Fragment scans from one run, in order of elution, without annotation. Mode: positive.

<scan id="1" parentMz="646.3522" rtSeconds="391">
<mz_array>101.058 111.042 129.051 133.083 199.135 243.146 305.143 337.105 415.230 543.283 629.352 630.360 631.358 644.480</mz_array>
<intensity_array>12.0 18.8 6.7 10.0 6.5 5.2 6.7 11.2 5.0 8.3 100.0 25.6 8.6 8.1</intensity_array>
</scan>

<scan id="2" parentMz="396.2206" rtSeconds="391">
<mz_array>101.060 105.033 113.131 119.081 129.050 149.096 177.089 178.091 195.119 257.171 345.693 365.224 377.324 378.323</mz_array>
<intensity_array>4.1 29.1 4.9 7.0 6.1 5.4 100.0 16.0 9.5 17.9 4.3 4.9 16.8 5.8</intensity_array>
</scan>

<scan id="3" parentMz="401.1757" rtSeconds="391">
<mz_array>111.047 170.131 171.140 171.162 177.090 191.974 211.059 235.060 297.128 319.274 347.196 358.248 398.265 399.305</mz_array>
<intensity_array>8.5 10.1 10.8 8.5 14.0 10.1 9.3 8.5 9.3 8.9 8.9 9.7 10.1 100.0</intensity_array>
</scan>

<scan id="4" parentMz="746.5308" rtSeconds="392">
<mz_array>108.082 117.090 125.093 221.141 271.259 309.185 401.189 402.193 407.191 483.365 484.360 592.202 729.532 744.548</mz_array>
<intensity_array>28.1 28.8 30.0 30.0 21.3 26.3 83.2 50.6 23.1 100.0 55.0 21.9 36.3 26.9</intensity_array>
</scan>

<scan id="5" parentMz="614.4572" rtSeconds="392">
<mz_array>133.081 177.086 177.107 212.129 265.165 274.167 337.104 377.193 415.254 582.853 595.427 597.454 598.470 612.459</mz_array>
<intensity_array>91.7 82.0 80.6 51.4 91.7 51.4 47.2 44.4 44.4 41.7 47.2 100.0 55.6 62.5</intensity_array>
</scan>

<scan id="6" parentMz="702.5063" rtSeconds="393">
<mz_array>105.031 124.081 133.083 163.073 271.266 337.099 341.209 343.149 365.133 381.259 485.305 503.308 685.511 686.505</mz_array>
<intensity_array>27.6 14.0 25.9 49.6 20.6 18.4 21.0 35.1 100.0 15.8 14.5 16.2 57.9 27.6</intensity_array>
</scan>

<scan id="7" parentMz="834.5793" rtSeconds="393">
<mz_array>133.082 157.100 177.110 194.168 199.124 204.150 221.135 231.157 271.254 335.985 364.943 383.273 817.584 831.355</mz_array>
<intensity_array>53.1 39.1 89.1 37.5 43.8 40.6 39.1 42.2 39.1 45.3 42.2 39.1 100.0 54.7</intensity_array>
</scan>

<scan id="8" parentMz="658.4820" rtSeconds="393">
<mz_array>133.084 155.097 177.111 243.155 265.162 313.150 337.099 341.209 365.135 366.136 381.256 568.049 641.480 642.481</mz_array>
<intensity_array>40.8 25.7 55.9 21.0 32.2 34.2 38.8 28.9 62.5 19.7 27.0 18.4 100.0 50.7</intensity_array>
</scan>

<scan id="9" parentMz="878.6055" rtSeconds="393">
<mz_array>117.085 124.080 133.083 133.100 168.104 177.113 190.114 275.168 303.173 353.234 361.832 552.286 826.538 861.613</mz_array>
<intensity_array>81.8 68.1 97.7 90.9 72.7 56.8 59.1 59.1 59.1 63.6 65.9 56.8 56.8 100.0</intensity_array>
</scan>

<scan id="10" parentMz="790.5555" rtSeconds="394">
<mz_array>117.089 133.083 168.104 177.110 221.134 265.161 271.257 309.186 315.290 384.976 448.269 773.560 774.567 775.562</mz_array>
<intensity_array>31.8 47.2 22.2 23.9 29.5 19.3 33.0 20.5 20.5 19.3 18.8 100.0 42.6 19.3</intensity_array>
</scan>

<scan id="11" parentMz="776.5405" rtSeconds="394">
<mz_array>133.083 157.125 177.108 185.780 199.122 221.139 243.151 259.156 301.283 461.284 759.541 760.552 773.546 774.571</mz_array>
<intensity_array>47.8 22.5 79.7 22.5 22.5 38.4 71.0 27.5 26.8 25.4 100.0 31.2 34.8 23.9</intensity_array>
</scan>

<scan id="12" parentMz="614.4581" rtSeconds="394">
<mz_array>105.026 124.077 133.081 177.088 177.111 221.134 233.067 309.188 337.102 377.192 577.289 597.458 598.463 599.456</mz_array>
<intensity_array>15.0 25.2 17.7 32.7 31.4 19.5 15.5 20.4 50.0 22.6 17.7 100.0 23.9 31.0</intensity_array>
</scan>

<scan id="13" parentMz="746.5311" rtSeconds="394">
<mz_array>133.082 176.135 177.108 221.133 265.161 271.264 309.186 315.281 343.144 365.133 403.239 729.531 730.535 731.461</mz_array>
<intensity_array>67.2 36.8 29.6 43.2 25.6 27.2 31.2 29.6 26.4 27.2 25.6 100.0 53.6 28.8</intensity_array>
</scan>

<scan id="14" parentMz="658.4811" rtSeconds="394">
<mz_array>124.079 133.086 142.090 175.139 177.106 211.149 297.132 337.101 365.134 585.371 597.448 641.483 642.483 643.485</mz_array>
<intensity_array>48.9 100.0 32.6 31.5 43.5 32.6 31.5 30.4 59.8 30.4 40.2 84.8 71.7 31.5</intensity_array>
</scan>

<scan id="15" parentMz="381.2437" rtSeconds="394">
<mz_array>123.010 133.086 135.076 145.118 166.058 186.060 195.118 242.120 264.121 277.015 334.242 363.312 365.323 379.211</mz_array>
<intensity_array>44.2 78.8 42.3 46.1 40.4 42.3 73.0 42.3 59.6 46.1 42.3 51.9 65.4 100.0</intensity_array>
</scan>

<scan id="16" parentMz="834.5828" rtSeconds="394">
<mz_array>105.032 133.082 163.113 177.110 221.133 232.137 235.210 265.155 413.761 483.323 493.362 591.370 817.591 832.578</mz_array>
<intensity_array>44.8 58.2 35.8 59.7 37.3 35.8 37.3 38.8 38.8 40.3 38.8 37.3 100.0 47.8</intensity_array>
</scan>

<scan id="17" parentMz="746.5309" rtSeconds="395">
<mz_array>117.088 133.084 168.100 175.095 177.112 221.137 249.084 265.160 353.208 389.243 403.240 462.087 547.333 729.537</mz_array>
<intensity_array>17.7 25.5 16.5 16.5 47.2 36.8 15.2 33.3 15.2 26.0 15.2 15.2 20.4 100.0</intensity_array>
</scan>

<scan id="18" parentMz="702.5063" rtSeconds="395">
<mz_array>105.032 117.090 133.084 163.072 168.105 177.106 265.164 343.152 344.154 365.132 441.262 503.307 685.507 686.511</mz_array>
<intensity_array>25.7 16.8 29.4 40.7 14.7 15.9 13.5 24.8 13.5 100.0 13.1 19.6 80.4 26.6</intensity_array>
</scan>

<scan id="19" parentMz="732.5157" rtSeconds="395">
<mz_array>105.033 133.083 146.097 177.107 199.125 243.142 249.083 378.095 389.238 390.244 503.344 715.519 716.529 729.533</mz_array>
<intensity_array>49.5 40.2 39.2 87.7 46.4 48.5 47.4 33.0 84.5 70.1 32.0 100.0 55.7 57.8</intensity_array>
</scan>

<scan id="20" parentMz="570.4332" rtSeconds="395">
<mz_array>133.083 177.107 221.133 222.148 271.267 309.184 317.869 365.133 371.225 465.371 553.427 554.428 555.436 568.438</mz_array>
<intensity_array>14.5 19.8 22.1 11.2 14.2 9.6 9.2 10.9 21.1 10.9 100.0 49.5 16.5 9.6</intensity_array>
</scan>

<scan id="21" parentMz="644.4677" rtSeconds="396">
<mz_array>105.031 133.083 221.135 257.246 265.159 271.269 301.271 302.164 371.226 561.393 627.465 628.469 629.470 641.481</mz_array>
<intensity_array>20.4 39.8 23.8 16.3 18.2 16.9 22.2 19.1 16.6 30.4 100.0 53.9 27.3 16.6</intensity_array>
</scan>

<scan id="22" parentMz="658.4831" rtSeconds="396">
<mz_array>117.088 166.125 177.109 189.038 221.136 271.261 309.190 315.287 365.131 459.277 561.398 562.394 641.480 642.483</mz_array>
<intensity_array>13.5 9.8 26.1 10.6 21.3 12.9 10.1 16.1 17.8 16.1 46.5 19.8 100.0 37.6</intensity_array>
</scan>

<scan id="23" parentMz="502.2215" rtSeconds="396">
<mz_array>105.033 106.035 133.088 163.074 164.076 177.089 178.092 359.198 363.178 483.301 499.232</mz_array>
<intensity_array>31.7 4.9 5.4 100.0 15.5 22.8 7.3 5.4 15.6 4.2 6.1</intensity_array>
</scan>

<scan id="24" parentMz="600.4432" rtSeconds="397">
<mz_array>133.084 134.089 177.109 221.137 257.245 261.106 265.163 301.268 365.131 415.252 583.437 584.442 585.446 593.916</mz_array>
<intensity_array>49.1 13.4 32.9 23.8 15.9 14.9 18.6 21.0 16.5 29.0 100.0 51.8 16.5 12.5</intensity_array>
</scan>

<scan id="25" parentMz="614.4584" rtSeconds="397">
<mz_array>105.034 133.084 177.088 177.108 221.137 265.163 309.188 310.195 337.099 415.252 416.248 597.453 598.455 599.457</mz_array>
<intensity_array>6.7 17.3 10.0 21.2 11.0 12.5 9.2 7.1 14.3 34.3 6.9 100.0 32.0 23.5</intensity_array>
</scan>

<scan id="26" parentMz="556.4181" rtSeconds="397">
<mz_array>133.085 177.109 201.111 213.221 221.134 257.245 273.164 301.271 309.188 371.221 539.413 540.417 541.420 553.437</mz_array>
<intensity_array>15.3 19.7 10.9 6.9 11.8 19.6 7.8 13.3 9.0 25.9 100.0 30.7 10.6 8.5</intensity_array>
</scan>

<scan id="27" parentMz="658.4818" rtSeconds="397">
<mz_array>133.085 177.110 189.039 221.133 315.279 337.105 365.135 381.263 459.276 561.395 562.394 641.478 642.486 643.488</mz_array>
<intensity_array>23.7 24.7 18.1 21.0 14.5 16.4 13.5 14.5 26.0 50.7 27.3 100.0 36.8 16.4</intensity_array>
</scan>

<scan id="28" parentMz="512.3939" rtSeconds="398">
<mz_array>133.083 169.195 177.111 199.124 221.136 257.245 265.162 301.271 309.188 327.198 328.203 495.386 496.389 497.394</mz_array>
<intensity_array>21.9 5.2 20.7 5.1 9.9 8.0 6.8 11.1 5.1 25.8 4.9 100.0 43.9 8.3</intensity_array>
</scan>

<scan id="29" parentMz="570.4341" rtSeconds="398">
<mz_array>111.041 133.083 177.090 177.108 221.136 229.141 283.177 327.197 371.224 372.232 553.428 554.432 555.436 568.786</mz_array>
<intensity_array>5.2 11.3 10.8 19.4 7.7 5.5 5.0 4.7 27.5 5.3 100.0 26.7 10.8 6.4</intensity_array>
</scan>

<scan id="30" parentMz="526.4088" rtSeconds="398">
<mz_array>117.087 133.085 177.110 221.134 271.260 309.192 315.287 327.199 328.204 494.305 509.403 510.404 511.407</mz_array>
<intensity_array>5.7 11.8 13.9 6.2 8.1 4.1 12.9 40.8 6.8 8.2 100.0 27.7 8.8</intensity_array>
</scan>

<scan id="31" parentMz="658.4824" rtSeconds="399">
<mz_array>133.086 177.109 221.132 327.194 337.102 365.130 381.263 387.222 459.277 460.287 561.391 641.481 642.483 643.483</mz_array>
<intensity_array>33.3 15.5 15.2 14.2 14.7 18.1 14.2 10.8 18.4 12.1 15.5 100.0 39.4 13.4</intensity_array>
</scan>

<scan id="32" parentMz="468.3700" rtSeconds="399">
<mz_array>133.084 177.109 213.218 221.137 243.150 257.245 265.162 283.172 284.177 301.270 362.220 451.359 452.363 453.367</mz_array>
<intensity_array>30.4 16.0 6.2 7.8 4.1 15.0 4.3 28.0 5.0 9.7 4.5 100.0 30.3 8.4</intensity_array>
</scan>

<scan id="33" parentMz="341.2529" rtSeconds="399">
<mz_array>105.032 111.040 151.150 163.073 164.076 205.123 255.194</mz_array>
<intensity_array>47.7 5.5 4.0 100.0 14.5 6.8 4.3</intensity_array>
</scan>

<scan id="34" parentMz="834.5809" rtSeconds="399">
<mz_array>89.057 115.072 117.084 124.079 133.084 177.111 271.260 309.186 359.284 635.377 737.499 817.586 818.590 831.407</mz_array>
<intensity_array>26.5 24.1 22.4 30.0 47.7 51.2 24.1 24.1 26.5 26.5 37.6 100.0 53.5 24.1</intensity_array>
</scan>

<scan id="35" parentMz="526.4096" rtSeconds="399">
<mz_array>133.083 177.109 183.208 221.137 231.193 239.148 265.163 271.258 315.289 327.200 328.201 509.402 510.404 511.402</mz_array>
<intensity_array>10.0 20.8 5.8 15.4 5.3 9.7 4.3 7.7 9.7 49.1 13.4 100.0 33.7 9.9</intensity_array>
</scan>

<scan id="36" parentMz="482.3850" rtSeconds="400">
<mz_array>133.083 141.111 177.109 221.135 265.165 271.258 283.171 284.177 315.290 465.376 466.377 467.384</mz_array>
<intensity_array>12.9 4.4 13.1 6.8 4.4 5.6 46.7 7.5 6.3 100.0 27.8 7.7</intensity_array>
</scan>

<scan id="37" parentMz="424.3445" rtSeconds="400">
<mz_array>117.089 133.084 177.110 195.120 213.220 221.136 239.147 257.245 319.281 363.309 407.334 408.336</mz_array>
<intensity_array>4.0 27.0 11.8 7.1 5.3 4.1 37.6 9.6 4.1 4.5 100.0 16.7</intensity_array>
</scan>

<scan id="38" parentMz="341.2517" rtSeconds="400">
<mz_array>105.032 161.094 163.073 164.078 205.120</mz_array>
<intensity_array>38.2 22.9 100.0 9.8 16.0</intensity_array>
</scan>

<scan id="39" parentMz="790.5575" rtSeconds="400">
<mz_array>105.031 133.084 177.088 177.109 273.167 377.194 401.209 577.301 601.321 693.476 694.472 773.559 774.561 777.404</mz_array>
<intensity_array>17.8 43.8 38.7 32.0 27.3 20.2 19.5 29.3 20.5 42.4 20.5 100.0 50.5 23.9</intensity_array>
</scan>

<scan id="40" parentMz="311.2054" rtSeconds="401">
<mz_array>127.011 145.019 166.982 167.152 194.157 225.133 247.133 253.195 256.172 266.800 276.730 277.876 296.084 309.195</mz_array>
<intensity_array>29.5 22.7 29.5 26.1 27.3 22.7 22.7 22.7 25.0 25.0 26.1 29.5 23.9 100.0</intensity_array>
</scan>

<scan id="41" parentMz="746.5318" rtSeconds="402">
<mz_array>117.089 133.081 177.110 221.138 249.084 265.162 309.184 315.284 389.243 547.331 548.335 729.534 730.540 731.561</mz_array>
<intensity_array>24.5 23.1 24.5 11.8 9.7 12.5 19.6 18.6 19.3 17.9 14.9 100.0 34.9 18.9</intensity_array>
</scan>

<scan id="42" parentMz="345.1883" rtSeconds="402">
<mz_array>102.060 105.032 106.035 131.033 131.081 163.073 164.075 165.076 215.148 225.133 240.231 302.139 343.192 343.262</mz_array>
<intensity_array>4.6 48.6 4.6 4.3 5.2 100.0 13.2 5.2 4.8 5.0 5.0 4.6 6.1 4.8</intensity_array>
</scan>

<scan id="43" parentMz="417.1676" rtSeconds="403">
<mz_array>105.032 111.043 177.088 203.020 239.055 241.070 257.068 259.086 273.167 275.077 278.098 330.125 379.103 385.113</mz_array>
<intensity_array>62.2 33.3 54.8 13.8 25.7 13.8 66.0 25.7 23.7 100.0 14.7 15.1 39.4 29.5</intensity_array>
</scan>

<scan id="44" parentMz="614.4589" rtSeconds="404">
<mz_array>133.084 177.109 183.208 221.136 265.162 271.260 311.216 315.287 325.192 415.251 416.251 597.455 598.457 599.465</mz_array>
<intensity_array>16.9 12.4 4.8 10.4 11.1 12.9 6.9 8.5 11.8 24.6 8.7 100.0 38.4 8.2</intensity_array>
</scan>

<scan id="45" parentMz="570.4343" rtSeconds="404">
<mz_array>133.085 177.109 221.135 265.163 271.261 283.169 315.286 327.200 371.225 372.229 465.378 553.429 554.430 555.433</mz_array>
<intensity_array>21.0 12.7 6.9 4.5 6.2 4.7 7.6 5.6 33.7 8.1 4.3 100.0 33.4 7.4</intensity_array>
</scan>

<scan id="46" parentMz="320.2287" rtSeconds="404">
<mz_array>131.083 145.018 145.083 146.087 173.078 201.146 202.149 219.158 230.139 247.153 264.079 303.216 318.205 318.701</mz_array>
<intensity_array>8.3 4.6 100.0 10.8 8.7 48.9 11.7 8.9 4.6 6.2 5.3 15.5 19.2 7.8</intensity_array>
</scan>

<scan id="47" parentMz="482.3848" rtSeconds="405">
<mz_array>133.084 177.110 221.137 239.146 271.261 283.173 284.175 465.376 466.380 467.381</mz_array>
<intensity_array>15.9 16.2 4.0 5.7 4.0 64.0 10.3 100.0 33.2 4.7</intensity_array>
</scan>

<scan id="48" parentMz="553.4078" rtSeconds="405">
<mz_array>131.066 133.083 143.103 177.109 221.134 271.260 309.188 315.288 327.197 371.224 377.196 378.249 381.254 509.407</mz_array>
<intensity_array>15.2 100.0 30.3 28.4 14.4 16.0 15.2 39.3 31.1 91.5 14.8 15.2 18.3 15.6</intensity_array>
</scan>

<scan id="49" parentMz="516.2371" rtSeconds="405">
<mz_array>105.032 123.039 177.089 178.093 179.097 377.194 378.197</mz_array>
<intensity_array>29.4 5.3 100.0 8.0 4.4 28.4 9.1</intensity_array>
</scan>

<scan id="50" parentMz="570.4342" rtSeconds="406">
<mz_array>133.084 177.110 183.208 221.136 265.164 271.262 315.286 353.215 371.224 372.229 553.429 554.434 555.434 567.358</mz_array>
<intensity_array>15.9 15.9 7.3 5.9 4.5 7.6 8.7 4.6 40.1 8.4 100.0 28.4 8.4 4.3</intensity_array>
</scan>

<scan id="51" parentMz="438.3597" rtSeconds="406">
<mz_array>133.084 151.096 177.109 221.136 239.147 240.149 241.151 278.095 421.350 422.353 423.352</mz_array>
<intensity_array>24.6 5.8 8.9 6.9 100.0 8.8 4.8 4.4 98.1 25.8 4.4</intensity_array>
</scan>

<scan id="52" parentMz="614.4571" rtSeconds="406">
<mz_array>105.033 123.043 133.084 177.090 177.110 178.117 265.160 272.260 315.286 415.252 416.255 597.455 598.461 599.455</mz_array>
<intensity_array>22.0 14.6 20.6 35.7 45.6 10.9 11.6 12.0 13.7 34.5 14.8 100.0 44.9 13.4</intensity_array>
</scan>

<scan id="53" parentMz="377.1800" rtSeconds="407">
<mz_array>105.032 106.034 111.042 123.041 129.052 133.083 177.089 178.092 183.100 195.121 201.108 255.157</mz_array>
<intensity_array>36.4 4.4 7.5 4.4 7.0 7.7 100.0 9.4 10.1 17.8 9.3 9.2</intensity_array>
</scan>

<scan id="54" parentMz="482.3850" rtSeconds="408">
<mz_array>133.084 177.110 271.261 283.172 284.174 315.287 465.377 466.378 467.375</mz_array>
<intensity_array>13.1 13.4 7.6 60.3 10.1 4.6 100.0 25.9 4.1</intensity_array>
</scan>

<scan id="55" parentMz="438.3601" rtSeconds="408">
<mz_array>133.083 177.109 183.209 195.119 209.091 221.135 227.102 227.233 239.147 240.151 421.349 422.353</mz_array>
<intensity_array>22.4 11.3 4.1 4.5 5.1 5.0 13.8 6.1 94.3 7.5 100.0 25.4</intensity_array>
</scan>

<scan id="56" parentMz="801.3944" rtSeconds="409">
<mz_array>101.059 105.031 111.043 112.045 129.052 134.091 177.088 183.099 201.110 202.114 221.136 222.142 377.190 401.211</mz_array>
<intensity_array>27.7 19.9 41.5 13.5 17.7 13.8 16.3 35.8 100.0 26.2 19.5 15.2 13.5 64.2</intensity_array>
</scan>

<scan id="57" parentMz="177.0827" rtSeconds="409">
<mz_array>96.958 105.032 106.036 107.034 123.043 161.062</mz_array>
<intensity_array>8.0 100.0 16.7 8.7 38.4 8.0</intensity_array>
</scan>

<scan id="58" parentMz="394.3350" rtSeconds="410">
<mz_array>133.085 151.094 177.088 177.110 183.209 195.121 196.123 377.324 378.328 379.327</mz_array>
<intensity_array>20.6 5.8 5.9 15.4 5.8 100.0 13.5 66.0 17.2 8.5</intensity_array>
</scan>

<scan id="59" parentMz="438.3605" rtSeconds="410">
<mz_array>133.084 134.087 163.129 177.111 183.210 209.088 227.101 239.147 240.150 271.261 349.248 367.259 421.350 422.354</mz_array>
<intensity_array>23.6 5.5 6.4 11.0 8.8 6.3 20.4 82.3 19.4 8.0 8.1 21.6 100.0 32.1</intensity_array>
</scan>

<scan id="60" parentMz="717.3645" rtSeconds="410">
<mz_array>111.043 117.088 133.084 177.111 201.111 221.135 241.105 243.151 305.072 474.279 495.253 496.258 513.266 514.269</mz_array>
<intensity_array>67.8 63.4 100.0 69.6 71.4 87.5 57.2 51.8 56.2 47.3 94.6 48.2 96.4 75.0</intensity_array>
</scan>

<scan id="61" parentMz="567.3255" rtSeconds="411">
<mz_array>133.083 177.111 183.212 221.136 255.199 265.162 271.261 309.188 315.284 327.197 353.217 371.225 553.428 554.432</mz_array>
<intensity_array>12.8 15.2 5.3 10.9 4.9 7.1 6.3 5.4 6.6 7.4 4.9 51.7 100.0 18.3</intensity_array>
</scan>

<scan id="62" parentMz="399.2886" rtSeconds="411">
<mz_array>105.031 106.035 123.048 154.987 177.089 178.090 179.094 199.077 244.030 266.108 275.755 325.170 381.341 392.199</mz_array>
<intensity_array>35.7 8.7 5.9 5.9 100.0 15.6 5.9 5.6 5.6 6.4 6.9 5.9 6.1 5.6</intensity_array>
</scan>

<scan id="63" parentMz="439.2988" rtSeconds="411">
<mz_array>133.084 145.120 177.109 183.210 209.093 227.103 239.147 240.148 241.153 299.161 349.250 367.259 421.348 422.355</mz_array>
<intensity_array>26.0 11.3 9.6 7.0 15.0 24.6 100.0 14.7 6.2 7.4 7.9 19.0 69.4 17.5</intensity_array>
</scan>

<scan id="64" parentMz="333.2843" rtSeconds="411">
<mz_array>79.071 105.031 149.057 150.060 151.094 152.098 177.992 229.073 239.240 279.901 299.261</mz_array>
<intensity_array>4.1 19.7 100.0 11.1 12.0 5.0 4.3 4.1 4.1 4.5 5.7</intensity_array>
</scan>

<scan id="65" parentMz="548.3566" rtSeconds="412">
<mz_array>101.057 111.042 129.053 201.110 273.167 274.169 313.235 314.239 331.245 401.215 402.216 513.339 514.341 531.351</mz_array>
<intensity_array>16.8 19.8 18.5 42.1 77.2 17.1 100.0 18.0 11.1 71.0 13.6 38.0 10.2 25.4</intensity_array>
</scan>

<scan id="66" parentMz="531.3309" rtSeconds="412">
<mz_array>101.058 111.042 129.052 183.100 201.109 273.167 274.169 313.235 314.238 315.241 401.214 402.219 403.222 513.339</mz_array>
<intensity_array>8.5 14.3 10.1 6.9 40.3 54.6 14.2 100.0 21.9 7.5 53.3 16.3 8.1 12.7</intensity_array>
</scan>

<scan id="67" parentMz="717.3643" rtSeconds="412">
<mz_array>111.042 117.088 124.077 133.082 146.095 175.128 177.108 221.137 243.153 355.285 369.264 495.254 513.267 514.268</mz_array>
<intensity_array>53.4 87.3 81.4 81.4 40.7 38.2 100.0 39.0 49.1 43.2 42.4 84.8 56.8 53.4</intensity_array>
</scan>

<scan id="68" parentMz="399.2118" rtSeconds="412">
<mz_array>105.032 106.034 177.059 177.089 178.091 195.130 197.015 201.109 228.138 286.243 291.155 311.184 383.138 397.242</mz_array>
<intensity_array>50.9 4.7 4.7 100.0 17.6 4.5 5.0 7.1 5.4 4.9 4.4 4.4 5.9 5.4</intensity_array>
</scan>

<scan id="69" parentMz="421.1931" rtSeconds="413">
<mz_array>105.033 109.076 123.043 133.084 151.101 177.090 183.210 184.212 195.122 239.147 281.051 387.257 388.260 395.169</mz_array>
<intensity_array>18.0 5.9 9.1 39.0 6.9 33.1 7.9 7.2 23.5 100.0 56.3 10.9 12.1 6.2</intensity_array>
</scan>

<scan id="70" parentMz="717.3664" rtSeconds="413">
<mz_array>124.078 133.085 175.091 175.133 177.110 190.120 199.122 201.110 221.135 274.173 351.262 353.216 495.254 513.266</mz_array>
<intensity_array>36.8 56.4 32.3 49.6 100.0 36.8 38.3 39.9 60.1 32.3 29.3 30.1 66.1 45.8</intensity_array>
</scan>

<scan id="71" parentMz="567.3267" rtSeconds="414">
<mz_array>105.033 133.086 177.089 177.110 178.093 221.130 243.153 244.161 371.225 377.191 443.257 553.428 554.437 564.350</mz_array>
<intensity_array>33.5 21.8 94.0 42.2 19.8 19.3 66.0 33.5 83.3 46.2 18.8 100.0 23.9 20.8</intensity_array>
</scan>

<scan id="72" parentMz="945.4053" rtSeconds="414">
<mz_array>105.030 117.088 133.082 177.089 177.111 201.109 233.171 337.216 345.136 372.437 623.302 745.328 924.455 941.492</mz_array>
<intensity_array>74.2 59.1 100.0 81.8 69.7 62.1 48.5 45.4 47.0 48.5 50.0 69.7 53.0 90.9</intensity_array>
</scan>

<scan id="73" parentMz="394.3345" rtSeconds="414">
<mz_array>127.149 133.084 151.096 177.111 195.121 196.123 377.322 378.327</mz_array>
<intensity_array>4.6 14.7 4.6 7.6 100.0 10.6 58.2 12.2</intensity_array>
</scan>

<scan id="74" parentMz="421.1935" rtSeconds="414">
<mz_array>105.032 106.034 133.083 141.157 157.090 171.141 177.091 239.148 240.151 281.054 282.061 377.327 387.248 401.211</mz_array>
<intensity_array>40.5 18.5 76.4 23.1 18.5 19.0 27.7 100.0 19.0 98.4 24.1 17.4 17.4 27.2</intensity_array>
</scan>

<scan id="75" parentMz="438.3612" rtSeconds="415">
<mz_array>133.084 177.110 183.210 227.101 239.147 240.151 241.151 271.261 315.287 367.261 421.350 422.353</mz_array>
<intensity_array>29.0 9.7 7.8 5.9 100.0 15.4 4.3 4.9 5.5 4.2 85.2 25.0</intensity_array>
</scan>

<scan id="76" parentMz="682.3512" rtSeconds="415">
<mz_array>105.034 117.090 133.083 143.105 144.109 177.090 309.188 337.104 338.103 343.208 365.133 366.138 367.134 377.193</mz_array>
<intensity_array>13.3 10.9 15.1 100.0 24.4 66.3 12.9 69.2 25.8 15.5 96.8 43.5 11.9 27.0</intensity_array>
</scan>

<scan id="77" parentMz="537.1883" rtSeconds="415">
<mz_array>137.128 141.111 149.079 163.078 177.087 275.095 367.149 372.003 377.199 380.208 417.187 418.404 479.349 484.416</mz_array>
<intensity_array>29.8 51.2 30.9 29.8 48.8 28.6 30.9 28.6 30.9 30.9 100.0 28.6 32.1 29.8</intensity_array>
</scan>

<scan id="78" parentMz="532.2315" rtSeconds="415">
<mz_array>105.031 121.028 123.043 177.089 178.094 193.085 209.111 273.176 377.193 378.199 393.185 394.184 515.211 530.346</mz_array>
<intensity_array>47.5 39.2 16.2 100.0 18.8 42.1 18.3 25.8 43.3 20.0 27.5 16.7 19.6 17.5</intensity_array>
</scan>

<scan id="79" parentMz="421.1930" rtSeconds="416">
<mz_array>105.031 106.037 133.085 151.096 177.089 178.094 195.123 239.146 240.152 281.053 282.061 337.098 419.232 419.281</mz_array>
<intensity_array>44.9 12.0 36.6 12.7 68.5 14.9 20.6 81.1 14.5 100.0 16.3 14.1 12.3 12.3</intensity_array>
</scan>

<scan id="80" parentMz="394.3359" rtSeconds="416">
<mz_array>105.031 113.133 133.084 134.087 151.093 177.111 195.121 196.124 197.122 377.324 378.327</mz_array>
<intensity_array>4.8 4.3 16.1 8.0 4.8 10.9 100.0 18.8 4.1 74.1 21.0</intensity_array>
</scan>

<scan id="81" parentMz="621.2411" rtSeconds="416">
<mz_array>133.086 146.091 163.073 164.074 175.132 177.095 177.116 221.115 296.676 321.109 337.104 369.128 618.294 619.439</mz_array>
<intensity_array>17.1 17.5 65.1 14.8 10.1 11.1 20.1 19.5 11.7 16.8 15.1 16.4 11.7 100.0</intensity_array>
</scan>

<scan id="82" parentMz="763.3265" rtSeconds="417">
<mz_array>105.031 133.083 146.090 175.133 177.089 178.090 221.137 233.170 281.053 353.208 365.133 366.136 421.208 422.212</mz_array>
<intensity_array>5.6 12.0 5.1 6.2 15.4 4.6 4.7 4.7 5.3 5.6 53.7 18.8 100.0 31.2</intensity_array>
</scan>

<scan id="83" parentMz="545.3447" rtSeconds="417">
<mz_array>101.059 111.043 129.053 177.087 201.111 255.194 273.201 327.249 328.250 329.158 345.260 401.218 437.287 473.306</mz_array>
<intensity_array>14.4 20.9 23.6 14.2 67.1 66.6 27.4 100.0 18.8 13.7 16.3 21.4 20.2 28.6</intensity_array>
</scan>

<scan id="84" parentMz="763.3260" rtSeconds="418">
<mz_array>102.068 105.031 117.090 133.083 177.089 177.110 217.084 243.152 365.133 366.135 421.209 422.212 423.212 760.355</mz_array>
<intensity_array>10.6 11.7 9.0 11.0 31.9 12.2 6.4 8.1 67.0 25.1 100.0 37.7 6.5 6.2</intensity_array>
</scan>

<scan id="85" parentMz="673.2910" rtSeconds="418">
<mz_array>105.031 117.089 129.088 133.084 149.057 150.062 163.073 177.089 177.110 221.137 343.151 349.160 377.195 549.256</mz_array>
<intensity_array>35.8 40.8 30.7 98.7 61.5 34.9 28.9 100.0 59.2 29.8 33.9 56.4 48.2 29.8</intensity_array>
</scan>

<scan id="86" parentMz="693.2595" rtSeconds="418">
<mz_array>102.066 105.031 117.089 133.084 146.092 149.058 175.096 177.108 190.119 265.163 274.173 324.185 395.271 421.210</mz_array>
<intensity_array>34.1 84.5 53.5 100.0 43.4 96.1 37.2 69.0 41.1 41.9 38.7 34.9 31.8 45.7</intensity_array>
</scan>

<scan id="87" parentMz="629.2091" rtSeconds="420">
<mz_array>95.047 102.065 105.031 108.083 117.088 133.084 163.072 183.005 221.111 221.135 281.243 309.185 345.195 377.192</mz_array>
<intensity_array>41.7 68.3 41.7 43.3 85.0 73.3 100.0 41.7 53.3 45.0 45.0 45.0 53.3 85.0</intensity_array>
</scan>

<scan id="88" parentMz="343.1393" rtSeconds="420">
<mz_array>105.032 106.037 163.073 164.076 165.073 327.073</mz_array>
<intensity_array>47.0 5.1 100.0 18.9 4.2 4.7</intensity_array>
</scan>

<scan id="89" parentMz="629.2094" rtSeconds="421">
<mz_array>105.032 133.082 163.071 164.075 190.117 221.135 261.112 270.835 287.090 337.101 377.203 395.272 429.370 472.786</mz_array>
<intensity_array>73.7 84.2 100.0 59.6 50.9 57.9 91.3 59.6 63.1 66.7 71.9 52.6 52.6 56.2</intensity_array>
</scan>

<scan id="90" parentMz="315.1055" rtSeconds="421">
<mz_array>105.031 106.034 123.043 149.059 150.058 177.090 178.086 179.078 201.105 249.206 261.150 279.186 313.159 313.268</mz_array>
<intensity_array>51.7 6.0 7.2 100.0 15.2 27.5 5.4 7.8 8.4 6.3 5.7 6.0 21.2 5.1</intensity_array>
</scan>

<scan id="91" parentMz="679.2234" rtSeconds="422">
<mz_array>124.077 133.083 168.107 175.129 177.110 221.137 233.169 243.146 265.161 337.103 338.105 365.133 366.138 367.146</mz_array>
<intensity_array>5.3 8.1 5.2 5.5 11.3 7.9 5.1 6.9 4.7 70.5 21.8 100.0 30.0 5.7</intensity_array>
</scan>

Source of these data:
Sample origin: Homo sapiens
MS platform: maXis
Material: skin swab
Data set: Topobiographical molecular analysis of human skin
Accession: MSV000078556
